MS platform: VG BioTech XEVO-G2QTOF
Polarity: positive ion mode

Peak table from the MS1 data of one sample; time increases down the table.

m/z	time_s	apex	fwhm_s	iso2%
679.432	658	2.4e2	7	-
649.403	658	2.4e2	11	-
207.140	658	2.0e2	7	-
299.207	658	2.0e2	9	-
155.105	658	1.4e2	9	-
415.284	658	5.4e2	10	-
526.433	658	4.7e2	8	-
459.318	658	4.3e2	10	-
153.126	658	4.0e2	11	-
299.201	658	3.8e2	10	-
371.260	658	3.5e2	9	-
421.361	658	3.4e2	8	-
466.409	658	3.1e2	5	-
525.236	658	3.0e2	11	-
614.483	658	2.9e2	8	-
483.411	658	2.3e2	11	-
422.382	658	2.2e2	15	-
391.291	658	2.2e2	21	-
333.307	658	2.0e2	7	-
397.240	658	1.7e2	10	-
665.412	658	1.5e2	11	-
391.284	659	3.8e2	9	-
354.410	659	3.5e2	5	-
268.084	659	3.5e2	13	-
289.181	659	3.4e2	10	-
207.161	659	2.9e2	10	-
110.020	659	2.8e2	11	-
279.096	659	2.5e2	8	-
549.174	659	2.5e2	5	-
293.217	659	2.3e2	8	-
235.135	659	2.2e2	5	-
415.244	659	2.1e2	5	-
279.159	659	1.9e2	12	-
767.504	659	1.8e2	8	-
290.187	659	1.7e2	6	-
433.273	659	1.6e2	7	-
199.178	659	1.5e2	9	-
309.209	659	1.4e2	22	-
655.376	661	4.1e2	4	-
254.158	661	3.2e2	14	-
136.022	661	3.0e2	9	-
451.288	661	3.0e2	7	-
407.260	661	2.5e2	10	-
251.183	661	2.3e2	5	-
636.266	661	2.2e2	4	-
595.294	661	1.7e2	7	-
242.281	661	1.4e2	11	-
323.188	661	1.3e2	5	-
235.180	662	3.4e2	8	-
236.141	662	2.9e2	8	-
530.309	662	1.8e2	7	-
325.210	662	1.5e2	8	-
359.225	662	1.3e2	17	-
315.254	663	3.6e2	4	-
469.253	663	3.4e2	5	-
295.225	663	2.2e2	10	-
631.398	663	2.1e2	8	-
587.332	663	2.1e2	12	-
301.179	663	1.9e2	11	-
590.389	663	1.8e2	3	-
375.209	663	1.6e2	6	-
283.167	663	1.6e2	7	-
100.077	663	1.4e2	7	-
279.154	663	1.4e2	5	-
169.086	664	4.0e2	12	-
609.266	664	3.8e2	3	-
611.333	664	3.4e2	5	-
282.255	664	3.3e2	6	-
563.191	664	2.9e2	3	-
187.126	664	2.6e2	13	-
679.443	664	1.6e2	16	-
102.074	664	1.6e2	4	-
279.231	665	2.3e2	11	-
187.122	665	1.9e2	14	-
123.116	665	2.2e2	16	-
1281.484	666	2.4e2	4	-
235.179	668	4.0e2	16	-
184.987	668	2.2e2	9	-
309.224	668	1.3e2	9	-
207.158	670	4.9e2	12	-
587.325	670	2.4e2	9	-
103.956	670	1.6e2	10	-
195.123	671	1.7e2	8	-
207.154	671	2.9e2	7	-
289.136	671	2.5e2	3	-
142.098	671	2.5e2	16	-
626.270	671	2.0e2	8	-
1213.519	671	1.3e2	4	-
240.159	672	5.3e2	11	-
625.277	672	3.1e2	8	-
638.290	672	2.6e2	8	-
504.297	672	2.3e2	12	-
672.519	672	2.1e2	6	-
737.479	672	1.7e2	3	-
354.410	673	4.8e2	5	-
589.238	673	3.6e2	9	-
112.088	673	3.2e2	15	-
189.959	673	2.0e2	14	-
781.489	673	1.6e2	12	-
584.462	673	1.5e2	9	-
561.383	674	3.0e2	5	-
517.349	674	1.7e2	12	-
293.204	674	1.7e2	8	-
527.234	674	1.7e2	6	-
182.193	674	1.6e2	5	-
240.269	674	1.5e2	4	-
158.153	674	1.4e2	10	-
181.125	675	3.8e2	11	-
532.322	675	2.4e2	14	-
202.184	675	2.3e2	8	-
142.101	675	1.8e2	11	-
605.403	675	1.8e2	8	-
811.525	675	1.8e2	7	-
391.279	675	1.5e2	7	-
233.078	675	1.5e2	21	-
100.076	675	1.5e2	14	-
429.303	675	1.4e2	4	-
363.153	675	1.3e2	6	-
271.269	676	2.2e2	6	-
142.094	676	2.2e2	6	-
504.311	676	2.2e2	4	-
527.222	676	1.6e2	5	-
801.458	676	1.5e2	13	-
128.106	678	5.3e2	26	-
254.151	678	4.2e2	3	-
169.087	678	2.4e2	12	-
381.169	678	1.4e2	7	-
184.132	678	1.3e2	19	-
171.148	678	5.2e2	7	-
531.352	678	4.3e2	6	-
236.145	678	2.5e2	7	-
240.151	678	2.1e2	9	-
531.325	678	2.0e2	6	-
413.164	678	1.4e2	5	-
599.409	679	5.1e2	6	-
504.288	679	3.0e2	11	-
424.310	679	2.9e2	4	-
234.966	679	2.8e2	6	-
661.408	679	2.2e2	3	-
509.234	679	1.9e2	7	-
112.016	679	1.6e2	6	-
231.099	679	1.5e2	11	-
129.065	679	1.4e2	20	-
207.158	680	4.2e2	6	-
202.180	680	3.5e2	11	-
349.178	680	3.4e2	6	-
335.202	680	2.8e2	9	-
184.985	680	2.4e2	9	-
649.110	680	1.8e2	4	-
649.136	680	1.7e2	3	-
355.410	680	1.7e2	2	-
112.021	680	1.5e2	8	-
158.120	680	1.5e2	14	-
505.292	681	5.2e2	6	-
284.332	681	2.4e2	27	-
383.179	681	2.0e2	7	-
650.125	681	1.9e2	4	-
469.254	681	1.7e2	11	-
530.313	681	1.4e2	7	-
151.099	681	1.3e2	7	-
565.150	681	4.5e2	8	-
469.262	681	3.1e2	3	-
509.220	681	2.9e2	10	-
351.186	681	2.6e2	3	-
170.095	681	1.9e2	11	-
283.173	681	1.8e2	14	-
336.201	681	1.5e2	4	-
624.295	681	1.5e2	10	-
571.339	681	1.4e2	5	-
507.210	682	5.7e2	9	-
381.163	682	3.0e2	3	-
423.315	682	3.0e2	6	-
365.172	682	2.9e2	19	-
528.233	682	2.5e2	5	-
112.086	682	2.4e2	8	-
124.090	682	2.3e2	8	-
225.170	682	2.2e2	19	-
587.340	682	2.2e2	3	-
191.960	682	2.0e2	22	-
363.165	682	2.0e2	3	-
234.962	682	1.9e2	9	-
409.176	682	1.7e2	5	-
533.332	682	1.5e2	7	-
200.128	682	1.4e2	16	-
124.087	682	4.8e2	14	-
254.155	682	4.8e2	5	-
507.222	682	4.2e2	8	-
367.190	682	2.3e2	11	-
142.097	682	2.1e2	4	-
236.140	682	2.0e2	5	-
279.089	682	1.9e2	7	-
347.183	682	1.8e2	15	-
511.264	682	1.7e2	14	-
391.289	682	1.7e2	7	-
369.193	682	1.4e2	16	-
337.203	682	1.4e2	8	-
102.073	682	1.4e2	14	-
102.091	682	1.3e2	24	-
638.274	683	2.1e2	7	-
301.178	683	1.5e2	5	-
638.263	685	2.6e2	7	-
648.244	685	2.4e2	8	-
1254.542	687	3.3e2	5	-
621.284	687	1.5e2	12	-
136.024	689	1.6e2	23	-
338.349	690	1.9e2	22	-
363.160	690	1.7e2	6	-
279.161	690	5.6e2	5	-
353.212	690	2.1e2	14	-
347.181	690	1.8e2	18	-
335.197	691	5.6e2	16	-
985.678	691	2.4e2	12	-
534.317	691	2.4e2	9	-
430.238	693	4.7e2	7	-
207.161	693	4.1e2	6	-
468.279	693	4.0e2	12	-
236.147	693	3.8e2	12	-
479.823	693	3.2e2	8	-
501.841	693	2.8e2	7	-
986.660	693	2.4e2	6	-
899.587	693	2.3e2	13	-
202.177	693	2.1e2	8	-
103.954	693	1.3e2	13	-
700.563	694	6.1e2	4	-
233.078	694	2.7e2	12	-
251.188	694	1.8e2	14	-
943.600	694	1.8e2	7	-
832.635	696	5.4e2	5	-
634.447	696	4.0e2	12	-
744.576	696	3.9e2	10	-
899.573	696	2.8e2	7	-
855.585	696	2.7e2	11	-
855.547	696	2.3e2	13	-
480.332	696	1.6e2	8	-
591.400	696	1.6e2	9	-
700.536	696	1.5e2	6	-
568.475	697	5.9e2	7	-
680.351	697	4.6e2	6	-
821.407	697	3.2e2	5	-
680.466	697	2.0e2	8	-
235.184	697	1.9e2	11	-
231.093	697	1.9e2	7	-
235.139	697	1.6e2	5	-
741.356	698	6.4e2	7	-
480.423	698	4.0e2	7	-
985.650	698	3.4e2	6	-
869.434	698	2.7e2	7	-
565.142	698	2.0e2	14	-
943.626	698	1.6e2	12	-
413.306	699	5.9e2	5	-
608.283	699	3.0e2	7	-
458.332	699	2.9e2	6	-
236.963	699	2.6e2	30	-
513.313	699	1.9e2	11	-
738.487	699	1.4e2	10	-
508.454	699	1.3e2	6	-
381.172	701	2.1e2	15	-
231.101	702	4.0e2	12	-
179.063	702	1.6e2	21	-
391.289	702	2.8e2	5	-
409.173	702	1.3e2	13	-
367.185	703	3.6e2	7	-
899.607	703	1.4e2	4	-
354.404	703	4.6e2	4	-
112.085	703	3.3e2	5	-
507.218	703	2.7e2	19	-
527.240	703	2.3e2	5	-
189.959	703	1.9e2	5	-
409.164	703	1.7e2	4	-
459.324	703	1.5e2	12	-
459.274	703	1.4e2	4	-
419.316	704	5.8e2	6	-
365.174	704	4.5e2	4	-
565.148	704	3.5e2	4	-
235.179	704	1.8e2	10	-
399.183	704	1.8e2	8	-
441.265	704	1.6e2	5	-
786.485	704	1.3e2	7	-
786.458	705	2.3e2	2	-
700.549	705	2.2e2	3	-
413.168	705	2.1e2	4	-
399.202	705	2.1e2	9	-
612.518	705	1.4e2	4	-
509.246	705	1.3e2	4	-
381.165	705	2.3e2	22	-
809.562	705	2.2e2	3	-
251.183	705	2.0e2	2	-
235.136	705	1.5e2	2	-
104.105	706	5.0e2	2	-
128.106	706	3.9e2	11	-
236.142	706	2.7e2	5	-
240.159	706	2.5e2	9	-
363.162	706	2.0e2	8	-
279.097	706	1.8e2	5	-
458.275	706	1.4e2	4	-
509.233	706	2.5e2	7	-
232.808	706	1.4e2	6	-
103.133	706	1.3e2	12	-
367.189	707	4.3e2	6	-
637.409	709	5.3e2	10	-
354.412	709	4.8e2	5	-
254.159	709	3.6e2	15	-
233.078	709	2.6e2	11	-
142.098	709	2.3e2	3	-
240.161	709	2.1e2	11	-
151.095	709	1.9e2	6	-
234.958	709	1.5e2	13	-
645.251	709	2.4e2	5	-
129.065	709	1.7e2	6	-
509.203	709	1.5e2	12	-
701.403	709	1.4e2	7	-
86.079	710	1.9e2	9	-
721.496	710	1.9e2	11	-
608.295	710	1.8e2	3	-
326.381	710	1.8e2	4	-
235.185	710	1.5e2	9	-
526.236	711	3.5e2	7	-
158.153	711	1.7e2	19	-
337.216	711	1.7e2	11	-
789.461	711	1.7e2	5	-
363.144	711	1.5e2	9	-
397.165	711	1.4e2	4	-
613.483	712	6.2e2	8	-
792.571	712	5.1e2	7	-
794.573	712	2.4e2	4	-
788.492	712	2.1e2	5	-
765.514	712	2.1e2	5	-
507.210	712	1.9e2	5	-
86.080	712	1.7e2	2	-
769.382	713	3.8e2	8	-
766.524	713	2.7e2	4	-
897.463	713	2.5e2	6	-
187.125	713	2.4e2	12	-
809.417	713	2.2e2	8	-
527.229	713	1.7e2	4	-
170.093	713	1.7e2	14	-
897.591	713	1.5e2	6	-
707.393	713	4.1e2	6	-
240.165	714	2.1e2	12	-
182.196	714	1.3e2	6	-
242.284	715	2.5e2	14	-
613.472	715	1.9e2	7	-
284.329	715	1.8e2	6	-
171.149	717	4.4e2	22	-
399.189	717	1.8e2	5	-
381.177	717	1.7e2	8	-
369.192	717	1.7e2	6	-
505.302	718	2.4e2	9	-
548.842	718	1.4e2	5	-
838.568	718	3.9e2	4	-
607.292	718	2.1e2	6	-
182.187	718	1.9e2	8	-
969.650	719	5.5e2	10	-
526.319	719	4.8e2	6	-
482.292	719	3.9e2	7	-
816.642	719	3.0e2	4	-
353.204	719	2.5e2	8	-
369.210	719	1.4e2	3	-
794.539	720	3.9e2	11	-
493.846	720	3.2e2	4	-
970.639	720	1.9e2	10	-
969.671	720	1.9e2	13	-
236.960	720	1.9e2	8	-
1014.672	720	1.4e2	7	-
471.834	720	1.4e2	4	-
526.828	720	4.1e2	6	-
122.924	720	2.9e2	6	-
684.562	720	2.6e2	9	-
707.500	720	1.7e2	3	-
103.955	720	1.6e2	5	-
565.145	720	1.6e2	8	-
904.696	720	1.4e2	5	-
728.592	721	3.4e2	6	-
548.333	721	2.6e2	7	-
662.459	721	1.9e2	3	-
246.116	721	1.8e2	13	-
103.130	721	1.5e2	9	-
537.872	721	1.4e2	7	-
429.230	721	1.3e2	5	-
882.593	721	5.1e2	5	-
482.798	721	2.6e2	7	-
640.535	722	4.0e2	6	-
349.172	722	3.0e2	5	-
927.622	722	2.1e2	9	-
839.579	722	1.9e2	11	-
355.413	722	1.7e2	11	-
189.962	722	1.5e2	10	-
235.136	722	1.4e2	5	-
596.523	722	1.3e2	7	-
838.561	722	2.9e2	4	-
234.964	722	2.8e2	15	-
504.802	722	2.4e2	5	-
83.061	722	1.4e2	13	-
441.254	722	1.4e2	5	-
549.327	722	1.4e2	4	-
750.519	723	4.6e2	5	-
574.410	723	2.2e2	6	-
618.435	723	2.2e2	5	-
102.074	723	1.5e2	7	-
705.474	723	4.4e2	3	-
